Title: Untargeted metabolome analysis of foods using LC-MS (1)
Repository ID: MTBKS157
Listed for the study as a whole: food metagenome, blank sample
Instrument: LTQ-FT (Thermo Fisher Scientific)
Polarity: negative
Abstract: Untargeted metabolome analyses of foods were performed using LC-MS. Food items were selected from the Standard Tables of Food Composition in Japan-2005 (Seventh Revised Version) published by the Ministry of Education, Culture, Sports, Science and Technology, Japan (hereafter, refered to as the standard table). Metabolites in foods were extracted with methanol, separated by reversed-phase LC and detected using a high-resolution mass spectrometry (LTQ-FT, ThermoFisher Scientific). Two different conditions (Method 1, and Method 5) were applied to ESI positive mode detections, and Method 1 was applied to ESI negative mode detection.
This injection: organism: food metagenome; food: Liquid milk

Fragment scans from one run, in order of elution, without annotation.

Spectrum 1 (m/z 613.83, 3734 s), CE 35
310.9984/10,
315.0610/29,
334.8389/4,
413.2740/11,
452.3793/12,
496.0114/7,
499.3859/10,
516.3394/12,
517.3854/7,
520.9583/11,
567.3931/36,
569.5810/47,
575.4053/27,
576.9935/54,
584.3300/10,
590.8941/7,
595.2496/100,
596.3840/21,
599.0028/7

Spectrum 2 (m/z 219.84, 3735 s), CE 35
184.0241/4,
184.8373/4,
201.1367/27,
201.8540/100,
204.8171/8

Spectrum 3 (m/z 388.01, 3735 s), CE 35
142.0679/4,
217.1036/4,
317.3333/4,
327.1981/3,
341.2319/15,
342.3757/18,
343.2768/8,
344.1625/3,
344.8360/4,
350.1065/100,
351.2011/46,
352.2007/90,
369.3045/37,
370.3503/20

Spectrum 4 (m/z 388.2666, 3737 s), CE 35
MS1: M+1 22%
292.8950/4,
320.9069/3,
342.0411/8,
345.0754/4,
350.2304/80,
351.1984/19,
352.0812/100,
353.2784/12,
370.2365/14

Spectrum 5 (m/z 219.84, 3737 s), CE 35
159.8938/4,
172.9909/5,
175.0376/4,
183.2147/5,
191.1726/3,
201.1366/23,
201.9488/100,
202.9687/8,
205.0947/4

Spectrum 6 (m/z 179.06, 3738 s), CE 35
88.9117/47,
95.1087/8,
98.9505/21,
101.0364/4,
106.9048/15,
113.1505/29,
119.0376/34,
124.9622/8,
130.9342/13,
135.1490/26,
137.9795/13,
142.9906/75,
151.0848/100,
161.0456/59,
163.9986/4

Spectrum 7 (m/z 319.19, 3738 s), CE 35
241.2484/10,
257.0848/17,
273.1308/3,
283.3128/11,
301.1916/100

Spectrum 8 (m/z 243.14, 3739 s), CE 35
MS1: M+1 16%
74.9023/10,
92.8891/17,
165.1611/4,
169.2133/3,
181.0464/9,
183.1200/49,
197.1685/18,
199.1606/76,
207.1806/29,
213.1065/8,
215.1414/7,
223.1349/3,
225.1740/94,
226.0565/14,
227.1485/100

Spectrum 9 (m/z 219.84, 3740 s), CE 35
172.8122/7,
175.0371/12,
182.9879/9,
183.8097/10,
184.8041/6,
190.9932/5,
201.2164/48,
201.9522/100,
202.8990/4

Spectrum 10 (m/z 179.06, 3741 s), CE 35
58.9323/3,
88.9198/55,
95.0253/7,
96.9926/4,
124.9054/22,
134.9054/75,
137.1566/5,
143.0106/39,
149.0141/18,
151.0806/3,
159.0111/4,
160.8293/100,
164.0951/16

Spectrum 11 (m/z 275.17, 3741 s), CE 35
231.1344/4,
257.1673/100

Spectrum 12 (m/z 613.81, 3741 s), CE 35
283.0829/34,
329.9793/42,
426.9778/21,
451.5242/41,
456.3657/37,
508.1179/13,
515.7010/25,
517.2446/23,
527.9979/89,
538.2520/13,
551.3284/14,
552.9446/28,
567.2316/100,
570.7346/12,
577.7964/31,
578.4763/64,
586.3239/22,
595.1526/65,
596.0361/64,
596.6926/35,
598.1457/48,
604.6205/31

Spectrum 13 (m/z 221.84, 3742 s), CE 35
73.0690/14,
96.9666/19,
108.0722/5,
111.0054/14,
118.1583/15,
122.9930/9,
124.0423/11,
136.8208/9,
150.8819/35,
160.1567/16,
161.1855/100,
164.9612/6,
175.0238/30,
177.0770/11,
182.9626/16,
185.9044/12,
191.7787/18,
193.1034/22,
194.2141/8,
207.2137/25

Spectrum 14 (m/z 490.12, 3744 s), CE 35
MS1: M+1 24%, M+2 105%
443.6623/6,
452.2494/4,
454.2560/100,
471.6760/6

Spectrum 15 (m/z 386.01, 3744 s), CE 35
311.2693/4,
339.3940/4,
350.1176/100,
367.3438/18,
368.1870/8

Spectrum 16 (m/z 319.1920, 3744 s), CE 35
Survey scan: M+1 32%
241.1991/9,
257.2159/14,
275.1964/5,
283.1858/12,
301.2765/100

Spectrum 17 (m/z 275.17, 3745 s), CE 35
133.0369/12,
257.1701/100

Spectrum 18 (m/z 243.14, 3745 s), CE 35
74.9654/7,
76.8938/3,
92.8829/13,
121.9713/6,
128.9485/3,
171.0624/4,
197.1390/4,
199.1138/100,
201.0834/9,
202.7887/7,
207.2102/11,
225.1729/85,
226.1480/14,
227.1850/67,
228.9085/4

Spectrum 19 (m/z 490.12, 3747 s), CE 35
443.3204/6,
452.0759/4,
454.2546/100,
472.1582/4

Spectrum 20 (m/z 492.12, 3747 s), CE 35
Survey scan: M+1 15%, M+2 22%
411.4627/4,
445.5037/19,
446.5096/10,
454.3010/39,
455.2249/20,
456.2160/100,
457.2967/3,
474.1190/4

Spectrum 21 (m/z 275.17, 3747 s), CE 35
257.2597/100

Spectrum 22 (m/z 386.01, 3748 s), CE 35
340.1329/4,
341.3342/10,
350.0833/100,
367.3344/27,
368.2791/13,
369.0967/3

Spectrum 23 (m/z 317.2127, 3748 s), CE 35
241.2560/14,
257.2331/20,
274.8448/5,
283.1280/8,
301.2892/100

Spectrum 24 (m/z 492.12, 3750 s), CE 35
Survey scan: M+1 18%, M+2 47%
445.3388/17,
454.2328/49,
455.4087/31,
456.3237/100,
457.3796/4

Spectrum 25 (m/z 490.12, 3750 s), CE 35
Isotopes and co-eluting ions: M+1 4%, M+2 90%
444.3055/5,
454.1846/100,
455.2390/4,
472.2680/3

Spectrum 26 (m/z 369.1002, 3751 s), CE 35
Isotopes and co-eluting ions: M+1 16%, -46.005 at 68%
323.2073/100,
324.8468/3,
333.1133/4,
350.2881/4,
351.1768/24

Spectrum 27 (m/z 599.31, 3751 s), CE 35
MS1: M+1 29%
241.1168/29,
247.9764/5,
277.7563/4,
283.2883/100,
315.0455/35,
366.3255/7,
404.9039/12,
418.8358/12,
437.9984/17,
468.3463/17,
475.5604/5,
477.3212/8,
499.7026/4,
503.2562/11,
503.8605/4,
515.4801/7,
527.1310/7,
553.1837/25,
556.6554/9,
562.8627/14,
581.1523/47,
582.5038/6

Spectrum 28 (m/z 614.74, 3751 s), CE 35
246.9525/12,
261.2187/13,
298.2724/33,
308.3564/15,
355.9993/23,
434.4189/9,
490.1105/24,
501.3638/49,
504.8283/26,
525.3882/40,
540.4384/30,
543.3619/30,
558.1850/17,
559.8135/100,
564.6262/36,
568.1909/36,
569.1578/25,
570.4069/12,
572.1091/11,
579.3959/8,
584.9966/48,
596.2629/45

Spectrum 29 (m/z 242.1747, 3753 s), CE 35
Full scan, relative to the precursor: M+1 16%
181.1548/79,
225.1671/100

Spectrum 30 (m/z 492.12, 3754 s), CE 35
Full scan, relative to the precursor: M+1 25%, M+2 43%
445.4522/20,
446.3812/4,
454.2552/36,
455.2327/19,
456.2917/100,
474.0993/7

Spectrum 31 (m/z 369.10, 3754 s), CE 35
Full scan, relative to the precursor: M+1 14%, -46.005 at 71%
323.1184/100,
333.2693/4,
351.2140/19

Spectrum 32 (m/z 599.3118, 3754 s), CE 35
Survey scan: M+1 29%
223.0679/5,
241.0523/80,
245.0919/8,
270.9908/6,
315.1029/71,
333.1284/5,
419.2339/100,
426.0371/12,
438.2304/5,
447.0414/8,
454.0699/12,
506.9918/8,
514.7158/39,
536.7798/19,
538.6197/14,
553.2989/43,
554.0275/7,
554.8055/11,
555.5438/16,
571.5706/6,
581.5147/71,
583.8007/8

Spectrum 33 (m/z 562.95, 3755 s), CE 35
279.0236/17,
298.8624/16,
355.0186/33,
371.0154/38,
419.9832/18,
433.2845/17,
477.2972/26,
479.3219/21,
490.5869/41,
495.4472/16,
516.1572/35,
517.0200/72,
517.9434/32,
519.4287/42,
524.3651/56,
525.3782/46,
526.2676/17,
527.3431/58,
533.6790/18,
544.4738/100,
545.3498/76,
548.6144/17

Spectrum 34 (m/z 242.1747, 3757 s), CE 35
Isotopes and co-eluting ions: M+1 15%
181.1355/79,
224.3389/8,
225.1483/100

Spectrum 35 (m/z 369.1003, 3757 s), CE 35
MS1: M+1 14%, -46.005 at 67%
323.2312/100,
333.1285/5,
350.3011/7,
351.3216/23

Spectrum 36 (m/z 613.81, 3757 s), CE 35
236.0286/10,
242.8510/31,
317.9310/23,
345.2269/9,
386.0261/18,
415.0336/25,
433.2921/15,
498.1793/19,
507.1620/56,
516.1485/16,
517.7531/13,
558.2346/16,
560.8524/30,
562.6403/38,
564.9010/11,
567.2206/100,
567.8228/15,
596.1037/74,
596.7216/33

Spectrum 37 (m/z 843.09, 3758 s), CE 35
243.0898/9,
365.2387/12,
475.2261/16,
508.7271/13,
540.7229/29,
568.2135/17,
601.9487/9,
695.8630/6,
711.0003/14,
767.1071/7,
770.0742/7,
781.6028/13,
796.1332/8,
796.9731/100,
804.3357/39,
805.0953/46,
812.4387/7,
815.6119/21,
819.7141/58,
826.3065/7

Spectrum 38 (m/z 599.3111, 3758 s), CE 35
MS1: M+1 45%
222.9961/6,
241.0589/23,
283.2585/100,
315.1396/55,
419.3270/48,
424.4845/5,
458.2983/5,
467.5690/8,
479.5615/4,
503.1261/16,
511.1541/16,
525.5794/3,
530.9100/9,
541.3674/4,
553.4506/24,
556.0093/5,
560.7014/6,
568.5673/21,
580.9233/19,
581.8057/6

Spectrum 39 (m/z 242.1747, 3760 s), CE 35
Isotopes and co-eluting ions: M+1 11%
181.1539/75,
224.1829/7,
225.2472/100

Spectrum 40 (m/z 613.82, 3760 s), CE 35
297.2526/22,
370.2770/21,
404.3011/33,
413.2509/49,
433.3935/25,
507.3353/20,
540.4582/10,
544.8525/59,
553.2546/12,
556.2148/66,
566.6302/63,
567.4466/28,
568.6102/19,
570.1440/35,
577.3177/43,
578.2136/32,
582.9011/100,
584.1820/15,
587.7509/25,
595.0433/26,
595.8017/35,
596.4794/27

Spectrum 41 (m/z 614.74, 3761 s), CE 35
231.8378/14,
371.2849/35,
424.0365/32,
439.0107/26,
452.2826/18,
483.3917/14,
508.9333/21,
546.9382/14,
551.1259/18,
555.4484/20,
564.5687/38,
566.1381/49,
568.1484/100,
569.4905/27,
570.9532/35,
573.2238/72,
578.1243/32,
579.4131/34,
585.9301/25,
591.6150/82,
596.8983/80,
614.7350/10

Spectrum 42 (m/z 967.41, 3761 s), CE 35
663.2958/51,
691.2516/20,
793.4109/14,
803.2042/41,
807.2049/24,
884.1990/15,
906.9809/43,
927.3359/100,
932.2473/53,
942.7339/24,
952.1396/45

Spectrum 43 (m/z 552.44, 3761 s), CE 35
220.9523/9,
221.8537/81,
226.8434/6,
242.9739/6,
260.0005/25,
290.9847/6,
368.0823/10,
405.2014/19,
431.8437/12,
438.1105/23,
456.2867/100,
462.2501/26,
464.4187/19,
485.0123/20,
492.0382/21,
495.7661/13,
498.8344/18,
504.4426/23,
506.0904/19,
506.7854/55,
514.5242/9,
516.1114/83

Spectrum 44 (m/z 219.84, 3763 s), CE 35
172.8587/7,
174.0223/6,
183.8909/15,
190.0125/5,
201.9745/100,
202.9062/3,
205.0595/5

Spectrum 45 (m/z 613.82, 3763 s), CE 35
293.2458/85,
336.9047/11,
393.6777/11,
411.4843/30,
412.2095/58,
446.0793/18,
452.5182/26,
497.5380/24,
512.7309/83,
515.1203/42,
524.3137/15,
544.9835/22,
551.8783/64,
553.3906/40,
567.2904/78,
570.2667/45,
576.1701/23,
577.3918/17,
578.6771/42,
595.0312/73,
596.3776/100,
598.3093/55

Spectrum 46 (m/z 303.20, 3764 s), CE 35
256.9218/4,
259.2585/5,
267.1269/4,
267.9233/4,
285.3025/100,
287.1786/3

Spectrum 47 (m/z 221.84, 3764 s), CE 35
135.0450/4,
148.9328/7,
165.1230/3,
177.1205/7,
179.0929/3,
180.0582/4,
186.1170/4,
203.0208/8,
203.9316/100,
204.8710/12,
206.0520/3

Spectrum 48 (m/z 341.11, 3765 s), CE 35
152.9284/9,
161.1794/18,
178.9724/8,
182.9395/5,
199.1695/5,
246.9274/3,
252.0441/11,
254.9502/5,
268.9401/3,
272.9907/5,
279.2518/5,
281.1997/13,
294.9937/12,
297.1827/23,
303.1817/4,
305.2273/21,
323.3766/100,
324.1539/5,
325.3775/25

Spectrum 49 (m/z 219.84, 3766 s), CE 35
134.0893/8,
151.0269/4,
172.8296/5,
175.8624/3,
182.8690/4,
183.7906/9,
189.8902/6,
191.1574/6,
201.1772/67,
201.9079/100,
202.8711/11

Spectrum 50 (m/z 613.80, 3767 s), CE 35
253.1194/25,
329.2090/53,
349.1656/25,
414.9529/15,
454.2204/43,
471.1324/16,
476.9846/24,
481.2826/24,
512.2618/41,
528.8209/41,
539.0585/18,
540.0261/31,
551.2357/60,
552.8731/25,
556.6794/50,
567.1407/35,
568.1672/30,
568.9878/62,
578.0892/100,
583.3133/20,
595.5422/57,
596.4279/59

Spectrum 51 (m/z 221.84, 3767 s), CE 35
130.9803/5,
177.0091/5,
191.0324/8,
193.1327/18,
203.0265/10,
203.8500/100,
204.9625/6

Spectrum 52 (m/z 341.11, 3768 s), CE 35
142.9924/4,
261.0664/15,
263.0410/4,
269.0081/5,
279.1574/20,
295.1788/9,
296.9034/5,
303.2454/10,
304.7729/16,
305.3781/7,
313.1105/4,
323.2246/100,
325.3184/32,
326.3253/4

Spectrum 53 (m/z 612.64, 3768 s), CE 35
266.1580/9,
386.3497/9,
406.2277/19,
458.2294/10,
469.4341/6,
494.1160/5,
517.1720/7,
528.5766/6,
533.1890/4,
534.8335/13,
538.9816/15,
540.8841/4,
547.8345/3,
565.7809/5,
566.9060/6,
575.9534/18,
592.7317/3,
594.5443/100

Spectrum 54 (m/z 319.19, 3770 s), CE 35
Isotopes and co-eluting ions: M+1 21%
241.0929/7,
283.1216/11,
285.2394/3,
301.2608/100

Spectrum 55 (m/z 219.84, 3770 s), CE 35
89.0137/29,
93.1132/28,
97.0174/20,
115.0126/16,
148.0819/20,
162.9644/16,
172.9440/100,
175.2277/100,
177.0294/44,
178.1925/47,
183.1082/17,
184.8586/83,
191.1458/88,
191.8506/32,
204.8522/23

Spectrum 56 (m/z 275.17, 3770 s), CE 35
257.1588/100

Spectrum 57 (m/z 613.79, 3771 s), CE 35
370.2646/16,
408.4765/55,
451.7980/61,
455.9865/74,
466.9325/19,
494.8961/10,
524.1522/10,
525.5536/56,
530.2220/32,
541.8535/15,
568.2424/15,
569.4822/19,
570.3030/6,
578.2264/85,
579.0560/42,
584.4611/14,
590.9429/36,
596.0129/100

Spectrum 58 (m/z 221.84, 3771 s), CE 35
125.0507/3,
130.9347/4,
151.9105/6,
174.0096/4,
175.1998/4,
177.0485/7,
200.9933/4,
203.9037/100,
204.8216/7

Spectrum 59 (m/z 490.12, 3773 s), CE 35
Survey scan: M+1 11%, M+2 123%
454.2140/100,
471.2531/3

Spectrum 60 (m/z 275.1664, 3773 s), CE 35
257.2305/100,
259.1504/3
